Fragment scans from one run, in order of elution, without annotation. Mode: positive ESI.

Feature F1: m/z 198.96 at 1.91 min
194.99 (25)
176.98 (17)
175.97 (42)
174.97 (36)
158.97 (35)
157.96 (15)
156.96 (100)
152.94 (18)
140.96 (15)
139.96 (31)
138.99 (21)
138.95 (69)
134.94 (19)
131.99 (15)
122.95 (17)
120.95 (21)
91.66 (18)
77.01 (19)

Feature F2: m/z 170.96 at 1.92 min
163.97 (48)
156.41 (21)
152.95 (43)
135.57 (25)
135.07 (30)
134.94 (100)
133.97 (36)
131.99 (38)
129.87 (24)
125.47 (34)
124.97 (41)
116.93 (69)
115.96 (45)
109.10 (35)
97.95 (42)
88.95 (60)

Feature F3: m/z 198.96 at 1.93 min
176.97 (41)
175.97 (24)
174.98 (82)
158.97 (34)
157.96 (31)
156.96 (82)
152.95 (19)
140.98 (25)
140.96 (63)
138.95 (100)
138.53 (20)
134.94 (20)
131.97 (20)
120.95 (20)
111.24 (19)
104.94 (21)
96.83 (20)
50.12 (20)

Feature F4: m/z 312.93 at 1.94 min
313.20 (21)
312.94 (23)
296.91 (19)
295.93 (36)
294.92 (36)
291.88 (20)
276.90 (100)
266.81 (30)
264.89 (22)
258.89 (47)
224.86 (20)
216.94 (21)
215.94 (20)
185.52 (23)
179.97 (21)
177.91 (24)
139.15 (24)
88.12 (20)

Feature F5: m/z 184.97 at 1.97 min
174.98 (40)
156.95 (52)
142.98 (94)
138.96 (41)
135.48 (35)
134.95 (40)
134.87 (36)
133.98 (90)
127.94 (42)
125.96 (34)
124.98 (42)
120.97 (40)
115.97 (100)
100.21 (33)
98.97 (45)
97.96 (34)
63.47 (47)
56.46 (49)

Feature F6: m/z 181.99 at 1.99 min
163.97 (59)
152.97 (57)
145.94 (35)
143.96 (45)
142.98 (47)
138.96 (34)
134.48 (34)
133.98 (84)
124.97 (100)
120.94 (60)
115.97 (48)
113.97 (54)
107.47 (45)
89.62 (52)
88.95 (32)
77.04 (36)
52.27 (36)
51.84 (37)

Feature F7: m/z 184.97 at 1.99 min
184.98 (30)
163.96 (38)
156.97 (49)
145.95 (31)
142.99 (60)
136.95 (31)
134.98 (63)
134.47 (36)
133.98 (100)
126.62 (31)
124.97 (76)
116.47 (31)
115.97 (77)
106.97 (64)
104.96 (38)
97.96 (53)
88.96 (67)
71.03 (32)

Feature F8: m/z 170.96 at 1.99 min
170.96 (23)
152.95 (34)
134.97 (27)
134.95 (100)
133.97 (10)
118.97 (10)
116.93 (37)
115.97 (55)
111.79 (22)
110.98 (31)
106.97 (30)
103.20 (24)
95.86 (38)
95.41 (34)
65.73 (36)

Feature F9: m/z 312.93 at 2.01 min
296.89 (24)
294.91 (51)
291.40 (23)
278.90 (30)
276.91 (100)
269.31 (29)
260.90 (41)
259.90 (24)
258.90 (41)
252.91 (27)
228.88 (29)
206.89 (27)
183.90 (28)
174.88 (28)
154.62 (30)
140.92 (24)
128.79 (29)
77.52 (25)

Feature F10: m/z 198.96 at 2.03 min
198.96 (30)
194.99 (28)
194.91 (34)
176.98 (53)
174.98 (65)
158.97 (38)
156.96 (100)
150.96 (23)
140.96 (23)
138.95 (31)
136.41 (22)
122.97 (22)
120.95 (33)
116.67 (28)
106.99 (24)
94.82 (22)
63.39 (22)
45.27 (22)

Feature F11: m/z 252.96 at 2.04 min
252.95 (58)
236.94 (45)
234.95 (100)
232.94 (24)
216.94 (64)
209.92 (22)
198.93 (79)
193.92 (23)
185.93 (24)
181.92 (25)
180.92 (51)
159.43 (22)
146.45 (21)
117.03 (29)
88.11 (23)
86.90 (22)
70.72 (21)
64.41 (25)

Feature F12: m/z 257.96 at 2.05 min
252.94 (41)
236.94 (46)
217.93 (42)
212.91 (41)
208.92 (45)
203.40 (58)
198.93 (72)
180.92 (51)
172.97 (62)
168.93 (48)
158.93 (45)
153.96 (44)
146.93 (49)
134.94 (44)
133.98 (100)
112.92 (40)
106.97 (47)
69.94 (48)

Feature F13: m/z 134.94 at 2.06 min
134.94 (36)
125.00 (24)
117.46 (61)
116.93 (28)
106.96 (100)
97.99 (39)
57.84 (27)

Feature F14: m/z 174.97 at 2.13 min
174.97 (100)
164.97 (24)
156.96 (50)
144.99 (28)
142.98 (30)
140.96 (33)
138.95 (85)
134.98 (29)
133.98 (52)
133.94 (22)
124.98 (54)
120.95 (37)
120.44 (22)
116.97 (26)
97.96 (22)
97.07 (27)
89.45 (24)
83.53 (22)

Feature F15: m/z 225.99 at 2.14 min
213.95 (47)
208.11 (36)
184.97 (40)
183.03 (42)
182.99 (57)
182.93 (47)
174.98 (63)
174.95 (47)
168.93 (54)
163.94 (40)
156.98 (68)
138.96 (48)
128.96 (47)
120.95 (100)
105.98 (53)
104.96 (40)
64.40 (47)
54.23 (46)

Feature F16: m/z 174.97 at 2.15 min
174.97 (100)
158.97 (40)
157.96 (27)
156.96 (57)
142.98 (27)
140.50 (24)
139.02 (26)
138.95 (88)
133.98 (23)
120.95 (22)
118.67 (24)
115.01 (23)
105.96 (25)
95.99 (22)
88.96 (24)
74.28 (26)
73.16 (22)
71.16 (26)

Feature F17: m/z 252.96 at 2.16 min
252.96 (33)
237.95 (19)
236.95 (34)
236.92 (24)
234.95 (100)
216.93 (62)
208.95 (19)
208.92 (28)
202.90 (21)
199.02 (20)
198.93 (54)
185.92 (20)
183.91 (23)
181.92 (22)
180.92 (26)
119.95 (19)
72.05 (20)
63.60 (22)

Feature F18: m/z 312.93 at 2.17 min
309.95 (44)
295.95 (34)
294.91 (52)
280.90 (34)
279.98 (46)
278.89 (36)
276.91 (100)
263.92 (41)
263.90 (34)
263.87 (43)
258.90 (41)
254.87 (33)
239.93 (40)
237.88 (32)
230.93 (40)
225.39 (34)
216.93 (40)
118.00 (36)

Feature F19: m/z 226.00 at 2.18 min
214.95 (34)
212.43 (32)
196.91 (25)
184.97 (28)
174.98 (22)
171.96 (24)
168.93 (21)
160.99 (38)
158.98 (30)
156.97 (100)
156.92 (30)
154.97 (24)
150.92 (30)
138.97 (26)
134.94 (34)
120.95 (34)
105.42 (32)
104.96 (28)

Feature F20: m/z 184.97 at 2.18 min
174.96 (24)
143.99 (31)
142.99 (49)
138.97 (23)
134.94 (34)
133.98 (100)
125.97 (43)
125.08 (27)
124.97 (75)
120.94 (21)
116.47 (30)
115.97 (22)
107.96 (26)
107.31 (22)
106.96 (78)
97.97 (26)
90.95 (22)
89.95 (23)

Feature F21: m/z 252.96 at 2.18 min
234.95 (100)
218.93 (23)
216.94 (78)
212.92 (24)
208.93 (30)
201.92 (28)
200.92 (30)
198.93 (65)
197.89 (26)
182.55 (25)
146.97 (29)
127.47 (23)
120.95 (23)
117.93 (24)
109.06 (23)
106.61 (24)
101.35 (26)
88.20 (29)

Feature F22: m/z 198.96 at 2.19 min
190.58 (32)
177.99 (30)
175.99 (39)
174.98 (100)
166.94 (31)
158.97 (31)
157.96 (38)
156.96 (65)
138.95 (69)
127.47 (35)
122.95 (68)
120.96 (28)
104.95 (32)
91.46 (39)
79.04 (36)
73.73 (31)
71.65 (32)
62.13 (30)

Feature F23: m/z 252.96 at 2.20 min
252.95 (15)
240.94 (14)
239.49 (16)
234.95 (100)
230.93 (32)
218.93 (19)
216.94 (46)
212.92 (25)
208.92 (28)
203.99 (15)
199.93 (23)
198.93 (61)
191.94 (16)
186.94 (15)
183.92 (15)
177.41 (17)
121.08 (14)
120.96 (17)

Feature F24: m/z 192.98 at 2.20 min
193.04 (60)
186.94 (49)
174.97 (53)
160.90 (44)
159.03 (56)
156.97 (45)
153.95 (53)
152.95 (100)
138.98 (42)
134.94 (46)
134.01 (41)
116.93 (89)
106.96 (61)
103.14 (46)
72.68 (60)
60.58 (42)
57.16 (58)
54.52 (40)

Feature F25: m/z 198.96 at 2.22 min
194.91 (20)
181.98 (22)
174.99 (26)
174.97 (72)
161.97 (20)
160.97 (18)
156.96 (100)
152.95 (23)
140.97 (26)
135.94 (17)
122.95 (34)
120.96 (35)
117.94 (20)
110.99 (19)
85.83 (20)
73.47 (18)
61.48 (17)
51.91 (20)

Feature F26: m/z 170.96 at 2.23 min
170.97 (26)
152.95 (40)
142.98 (11)
136.94 (28)
136.53 (10)
134.94 (100)
127.95 (15)
124.97 (29)
121.80 (8)
116.93 (58)
108.87 (12)
107.47 (28)
106.96 (28)
101.96 (34)
98.09 (26)
80.18 (19)
73.96 (19)
48.46 (20)

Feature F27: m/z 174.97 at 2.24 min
174.97 (98)
163.96 (60)
158.96 (48)
156.96 (92)
152.95 (77)
145.95 (50)
138.95 (100)
137.14 (46)
134.94 (79)
133.98 (97)
121.94 (45)
121.01 (54)
120.95 (48)
116.98 (45)
116.46 (45)
106.96 (55)
68.98 (46)
57.29 (55)

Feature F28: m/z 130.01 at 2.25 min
116.93 (79)
70.53 (100)

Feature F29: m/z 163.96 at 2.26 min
156.96 (34)
154.96 (34)
143.11 (36)
142.99 (68)
134.94 (41)
134.48 (33)
133.98 (80)
133.08 (40)
129.45 (36)
124.99 (34)
124.97 (43)
120.94 (36)
118.93 (37)
116.93 (47)
115.97 (42)
106.97 (47)
97.96 (39)
88.96 (100)

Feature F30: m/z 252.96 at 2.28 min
252.96 (21)
235.94 (19)
234.94 (100)
216.94 (40)
208.93 (49)
198.93 (75)
182.93 (16)
181.92 (18)
172.41 (18)
134.91 (17)
130.50 (17)
122.95 (18)
122.41 (17)
88.42 (22)
82.63 (19)
71.26 (19)
63.58 (18)
46.10 (18)

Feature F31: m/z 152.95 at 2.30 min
152.96 (26)
142.98 (50)
134.94 (48)
133.99 (55)
118.66 (18)
116.96 (40)
116.93 (100)
97.99 (37)
77.82 (32)
60.94 (38)

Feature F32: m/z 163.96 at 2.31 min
163.97 (34)
156.96 (28)
155.95 (30)
152.95 (34)
148.94 (30)
144.98 (30)
142.99 (100)
137.97 (41)
133.98 (63)
125.48 (35)
124.97 (59)
122.92 (45)
116.94 (27)
106.96 (28)
97.96 (25)
89.95 (43)
88.95 (30)
59.21 (27)

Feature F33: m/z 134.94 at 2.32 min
134.95 (63)
129.59 (63)
125.72 (19)
124.98 (69)
118.03 (47)
116.93 (72)
115.97 (63)
108.95 (9)
102.95 (57)
98.00 (49)
97.96 (100)
65.15 (43)

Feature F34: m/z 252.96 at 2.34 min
236.95 (28)
235.94 (42)
234.95 (99)
229.90 (34)
224.91 (32)
219.93 (30)
217.94 (56)
216.93 (56)
212.92 (32)
198.93 (100)
194.95 (33)
182.92 (52)
180.92 (61)
156.47 (34)
152.08 (30)
98.43 (33)
97.96 (35)
57.37 (34)

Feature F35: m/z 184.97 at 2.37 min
171.96 (31)
168.92 (42)
156.97 (53)
144.99 (39)
142.99 (32)
135.03 (27)
133.97 (63)
125.47 (33)
124.98 (59)
116.97 (63)
116.61 (35)
115.97 (55)
107.96 (27)
106.96 (56)
104.96 (33)
101.95 (30)
97.96 (100)
88.95 (54)

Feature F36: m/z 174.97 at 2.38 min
174.97 (61)
158.97 (18)
156.99 (17)
156.96 (100)
152.95 (19)
142.99 (18)
142.96 (23)
140.96 (49)
139.95 (54)
138.95 (85)
137.45 (19)
136.94 (22)
134.41 (17)
133.98 (44)
124.97 (38)
115.97 (46)
88.95 (27)
87.69 (17)

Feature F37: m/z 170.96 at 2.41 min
163.96 (30)
152.95 (55)
142.99 (27)
139.10 (36)
134.94 (100)
133.98 (28)
128.44 (29)
128.05 (25)
124.98 (24)
123.26 (18)
122.96 (27)
120.94 (30)
117.93 (26)
116.93 (39)
115.96 (41)
106.96 (35)
104.99 (29)
90.90 (24)

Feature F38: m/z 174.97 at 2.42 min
174.97 (50)
172.97 (27)
158.95 (16)
157.96 (18)
156.96 (100)
156.91 (17)
150.16 (18)
140.96 (19)
138.95 (42)
124.98 (24)
120.94 (22)
117.71 (19)
116.95 (17)
103.06 (17)
100.96 (21)
75.67 (28)
53.64 (26)
47.15 (19)

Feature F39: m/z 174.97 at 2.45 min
174.97 (100)
164.46 (54)
163.96 (27)
158.97 (20)
157.96 (20)
156.96 (87)
142.99 (21)
139.96 (23)
138.95 (42)
134.94 (31)
128.30 (31)
126.31 (26)
124.99 (26)
124.97 (22)
97.97 (27)
62.40 (22)
53.97 (21)
50.09 (20)

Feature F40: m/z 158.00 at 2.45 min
155.97 (23)
143.48 (22)
142.98 (45)
138.94 (24)
134.98 (23)
134.94 (36)
133.98 (98)
125.47 (22)
125.19 (23)
124.97 (100)
118.96 (21)
111.53 (24)
110.13 (24)
106.96 (28)
105.17 (23)
98.95 (21)
97.96 (45)
88.95 (21)

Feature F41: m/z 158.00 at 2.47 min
152.96 (46)
148.95 (31)
142.98 (100)
135.97 (48)
135.69 (42)
134.98 (49)
134.94 (30)
134.48 (51)
133.98 (49)
124.98 (86)
120.94 (32)
117.97 (38)
116.99 (40)
116.94 (32)
115.97 (44)
107.47 (50)
106.97 (97)
97.96 (88)

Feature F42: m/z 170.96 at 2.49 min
170.96 (25)
153.95 (22)
152.96 (38)
143.99 (25)
142.98 (38)
136.95 (100)
136.08 (21)
135.94 (32)
134.95 (27)
134.48 (20)
133.98 (41)
127.96 (44)
124.97 (86)
119.05 (35)
116.93 (55)
106.96 (32)
97.95 (19)
75.37 (28)

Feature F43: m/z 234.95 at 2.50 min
234.95 (48)
216.93 (100)
216.91 (24)
213.94 (22)
208.93 (26)
198.93 (34)
198.78 (24)
183.91 (28)
181.94 (43)
180.92 (25)
174.32 (31)
173.08 (23)
156.97 (34)
152.95 (23)
132.90 (25)
125.94 (35)
98.97 (25)
96.34 (23)

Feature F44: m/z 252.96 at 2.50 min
252.96 (27)
252.95 (21)
239.93 (19)
234.99 (20)
234.95 (85)
217.94 (22)
216.94 (100)
213.92 (19)
199.94 (17)
198.93 (60)
180.92 (43)
174.99 (19)
153.06 (16)
140.98 (17)
137.03 (21)
124.01 (18)
115.69 (18)
57.12 (18)

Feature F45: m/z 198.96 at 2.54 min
194.45 (20)
181.00 (19)
176.97 (32)
175.97 (38)
174.97 (100)
158.99 (19)
158.97 (44)
156.96 (58)
140.96 (78)
139.95 (30)
138.95 (35)
134.37 (19)
133.07 (22)
120.95 (19)
106.64 (25)
104.76 (19)
71.14 (30)
65.84 (19)

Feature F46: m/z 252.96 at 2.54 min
252.94 (42)
235.95 (57)
234.94 (88)
221.92 (30)
217.93 (27)
216.94 (100)
204.92 (30)
200.93 (57)
198.93 (96)
180.92 (60)
170.77 (28)
140.93 (37)
138.97 (33)
134.08 (27)
107.54 (29)
98.53 (31)
91.20 (27)
80.61 (28)

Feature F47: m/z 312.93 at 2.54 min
312.93 (54)
298.92 (26)
296.93 (27)
295.92 (33)
294.92 (100)
278.91 (29)
276.91 (45)
268.91 (36)
264.91 (24)
258.89 (44)
253.92 (28)
243.86 (34)
242.93 (26)
232.92 (25)
164.99 (26)
164.93 (29)
118.39 (34)
114.04 (30)

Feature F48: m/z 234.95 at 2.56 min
234.95 (75)
221.93 (18)
216.94 (26)
208.93 (24)
200.92 (25)
199.93 (17)
198.93 (100)
183.93 (20)
168.92 (21)
160.90 (22)
155.92 (20)
150.92 (17)
142.43 (22)
132.95 (17)
132.90 (17)
126.93 (18)
104.80 (22)
99.14 (20)

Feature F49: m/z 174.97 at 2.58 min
174.97 (100)
158.97 (23)
156.96 (24)
143.99 (15)
142.98 (15)
140.96 (25)
139.95 (15)
138.95 (38)
134.94 (20)
133.32 (14)
123.95 (14)
120.94 (19)
115.97 (15)
106.96 (15)
104.05 (14)
67.08 (14)
55.14 (14)
52.76 (14)

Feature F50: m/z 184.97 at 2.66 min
146.45 (22)
142.98 (35)
135.94 (20)
134.98 (32)
133.98 (100)
128.94 (24)
125.80 (24)
125.49 (21)
125.47 (25)
124.97 (53)
122.95 (29)
116.97 (22)
115.97 (32)
106.96 (30)
104.96 (21)
99.96 (26)
97.96 (21)
59.00 (20)

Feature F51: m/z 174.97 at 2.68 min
174.97 (95)
166.95 (30)
158.97 (79)
158.95 (60)
156.96 (89)
155.96 (33)
142.97 (31)
140.96 (53)
139.95 (30)
138.95 (100)
136.94 (51)
134.94 (61)
134.48 (32)
133.98 (43)
129.46 (38)
116.94 (37)
115.97 (34)
47.52 (30)

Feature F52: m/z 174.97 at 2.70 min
174.97 (65)
171.12 (27)
164.46 (31)
163.96 (28)
156.96 (82)
140.96 (32)
139.97 (36)
138.95 (100)
124.98 (56)
120.95 (72)
120.93 (44)
116.97 (35)
115.97 (53)
106.95 (28)
78.43 (27)
74.12 (28)
65.89 (32)
64.98 (27)

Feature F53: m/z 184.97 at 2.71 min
163.96 (26)
154.96 (26)
145.96 (28)
143.98 (28)
142.99 (53)
139.97 (27)
138.96 (65)
134.98 (26)
133.98 (81)
124.97 (100)
118.93 (51)
116.97 (54)
115.98 (25)
108.96 (30)
106.97 (50)
100.93 (26)
97.96 (28)
88.96 (26)

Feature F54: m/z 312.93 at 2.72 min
312.93 (36)
300.41 (27)
297.93 (29)
294.91 (79)
277.91 (34)
276.90 (100)
264.90 (26)
258.89 (44)
255.87 (29)
251.92 (33)
233.90 (29)
230.35 (30)
214.89 (27)
210.07 (31)
189.04 (29)
173.61 (29)
147.94 (27)
142.60 (27)

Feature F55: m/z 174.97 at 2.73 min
174.97 (61)
163.96 (15)
158.96 (15)
157.96 (18)
156.96 (33)
145.96 (15)
140.98 (14)
138.95 (100)
134.94 (29)
124.97 (18)
122.96 (14)
122.94 (15)
115.97 (17)
107.46 (24)
106.97 (24)
100.95 (15)
99.61 (16)
47.83 (19)

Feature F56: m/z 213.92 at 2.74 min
194.79 (26)
172.97 (28)
160.90 (24)
156.98 (24)
145.95 (23)
143.98 (23)
142.99 (60)
138.93 (29)
133.98 (100)
132.96 (23)
126.97 (29)
125.97 (23)
124.97 (61)
115.97 (44)
109.00 (23)
106.96 (72)
104.89 (25)
88.95 (24)

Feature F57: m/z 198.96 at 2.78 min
198.98 (27)
176.98 (51)
175.98 (28)
174.98 (85)
158.97 (31)
156.96 (100)
152.95 (29)
139.95 (24)
138.96 (81)
135.93 (25)
134.94 (27)
123.95 (29)
122.96 (22)
120.95 (33)
116.93 (36)
114.94 (28)
77.17 (22)
57.51 (22)

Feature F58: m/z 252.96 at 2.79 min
252.96 (33)
236.94 (30)
235.97 (28)
235.94 (48)
234.95 (100)
233.92 (24)
217.95 (21)
216.94 (70)
208.96 (19)
208.92 (52)
207.88 (19)
200.96 (23)
198.92 (67)
180.92 (26)
105.67 (23)
96.92 (20)
67.35 (25)
48.22 (23)

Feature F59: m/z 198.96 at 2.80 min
192.98 (41)
180.95 (19)
176.98 (52)
175.97 (45)
174.97 (78)
161.47 (19)
158.96 (31)
156.96 (94)
142.94 (18)
140.96 (46)
138.95 (100)
123.94 (37)
121.96 (20)
120.95 (19)
116.93 (26)
95.08 (20)
90.01 (21)
64.26 (20)

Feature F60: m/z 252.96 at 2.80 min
252.96 (38)
234.94 (100)
218.92 (19)
216.94 (53)
199.93 (20)
198.99 (20)
198.93 (64)
182.90 (18)
181.94 (18)
180.92 (34)
167.92 (20)
156.36 (21)
142.95 (18)
120.81 (20)
108.57 (19)
103.30 (20)
95.14 (19)
68.98 (19)

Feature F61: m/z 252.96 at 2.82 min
252.95 (30)
236.95 (37)
234.95 (100)
230.94 (27)
218.92 (24)
216.94 (72)
208.93 (19)
199.93 (21)
198.93 (54)
193.90 (20)
192.05 (19)
178.05 (23)
159.91 (20)
138.96 (25)
74.64 (22)
72.09 (19)
66.39 (21)
60.17 (20)

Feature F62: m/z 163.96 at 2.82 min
156.96 (39)
154.97 (32)
142.98 (30)
136.09 (9)
135.97 (29)
134.97 (45)
134.94 (22)
133.98 (100)
126.34 (28)
125.02 (25)
124.98 (32)
120.94 (24)
116.93 (31)
116.32 (32)
115.97 (31)
106.97 (46)
97.96 (35)
88.95 (30)

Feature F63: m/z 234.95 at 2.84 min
234.95 (100)
230.94 (41)
216.94 (38)
208.95 (31)
199.42 (29)
198.93 (81)
196.94 (38)
195.91 (28)
190.96 (30)
182.92 (26)
180.92 (59)
179.93 (28)
166.94 (29)
133.98 (30)
102.47 (25)
97.18 (28)
71.59 (27)
48.33 (40)

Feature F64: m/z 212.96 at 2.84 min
174.98 (20)
165.94 (26)
163.96 (43)
152.95 (21)
142.99 (67)
134.94 (22)
133.98 (100)
129.44 (22)
124.97 (20)
116.97 (23)
116.93 (23)
116.47 (22)
115.97 (20)
107.47 (25)
106.96 (22)
104.75 (20)
94.14 (21)
74.69 (23)

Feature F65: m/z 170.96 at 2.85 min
156.96 (42)
152.98 (53)
152.95 (57)
136.95 (44)
135.94 (17)
134.94 (100)
133.98 (13)
117.94 (62)
116.93 (72)
115.97 (37)
106.97 (74)
100.97 (51)
98.00 (52)
81.41 (5)

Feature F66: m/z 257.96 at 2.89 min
252.95 (63)
237.96 (40)
234.94 (38)
230.92 (40)
221.93 (37)
201.92 (36)
198.92 (100)
185.07 (44)
182.92 (40)
180.92 (36)
178.37 (36)
168.92 (45)
154.96 (35)
151.90 (34)
146.36 (35)
133.98 (39)
132.71 (39)
57.41 (53)

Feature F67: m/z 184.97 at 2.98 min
164.46 (20)
143.99 (27)
142.98 (43)
138.96 (21)
134.48 (100)
133.98 (91)
133.71 (24)
124.97 (96)
115.96 (54)
113.09 (20)
108.96 (21)
107.47 (23)
106.97 (37)
98.95 (25)
97.96 (58)
88.96 (22)
50.44 (20)
50.08 (20)

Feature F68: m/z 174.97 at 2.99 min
174.99 (37)
174.97 (24)
165.46 (20)
159.00 (21)
156.96 (100)
142.98 (25)
140.96 (43)
138.95 (77)
136.95 (27)
134.97 (23)
133.98 (26)
122.95 (54)
121.46 (21)
120.95 (21)
120.06 (19)
116.97 (19)
110.53 (25)
88.59 (28)

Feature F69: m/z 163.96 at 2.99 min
163.96 (52)
157.96 (26)
152.95 (30)
147.11 (37)
144.29 (15)
143.96 (43)
142.99 (37)
135.97 (34)
134.94 (66)
134.34 (11)
133.98 (100)
125.48 (42)
124.97 (24)
119.08 (41)
115.97 (41)
106.97 (52)
97.96 (33)
88.96 (87)

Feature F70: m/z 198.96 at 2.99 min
176.98 (36)
175.01 (23)
174.97 (48)
169.92 (23)
158.97 (48)
157.96 (23)
156.96 (100)
140.96 (43)
140.31 (25)
139.08 (24)
138.96 (41)
136.94 (23)
122.95 (37)
120.95 (28)
116.98 (22)
101.97 (24)
95.29 (24)
77.34 (24)

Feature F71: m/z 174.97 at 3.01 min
174.97 (92)
156.96 (100)
140.96 (57)
138.95 (54)
136.95 (38)
135.96 (31)
134.94 (45)
127.94 (27)
124.97 (36)
122.93 (27)
120.95 (44)
115.97 (40)
106.99 (27)
106.97 (32)
97.96 (48)
96.23 (29)
90.90 (29)
49.99 (27)

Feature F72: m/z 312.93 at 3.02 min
312.92 (36)
300.40 (28)
295.93 (28)
294.92 (100)
277.91 (26)
276.90 (65)
273.12 (25)
272.88 (26)
261.71 (26)
260.89 (29)
258.90 (31)
240.86 (33)
232.87 (29)
209.87 (26)
208.88 (29)
208.48 (26)
165.88 (34)
82.25 (32)

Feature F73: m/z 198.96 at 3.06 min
183.02 (25)
176.98 (74)
175.97 (27)
174.97 (74)
156.96 (40)
147.47 (35)
141.98 (29)
140.96 (43)
138.95 (100)
127.41 (29)
122.95 (26)
120.95 (55)
118.95 (29)
115.98 (30)
87.95 (24)
66.62 (28)
56.69 (30)
52.38 (25)

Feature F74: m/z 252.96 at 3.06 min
242.42 (15)
239.94 (12)
234.95 (100)
218.97 (13)
216.94 (24)
212.92 (10)
209.93 (10)
208.93 (10)
200.92 (26)
199.93 (13)
198.93 (15)
191.40 (10)
185.93 (11)
185.91 (11)
183.92 (20)
177.11 (13)
163.90 (12)
138.06 (10)

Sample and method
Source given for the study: Actinomyces
Mass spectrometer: maXis
Title: ICBG Stuffs Upload
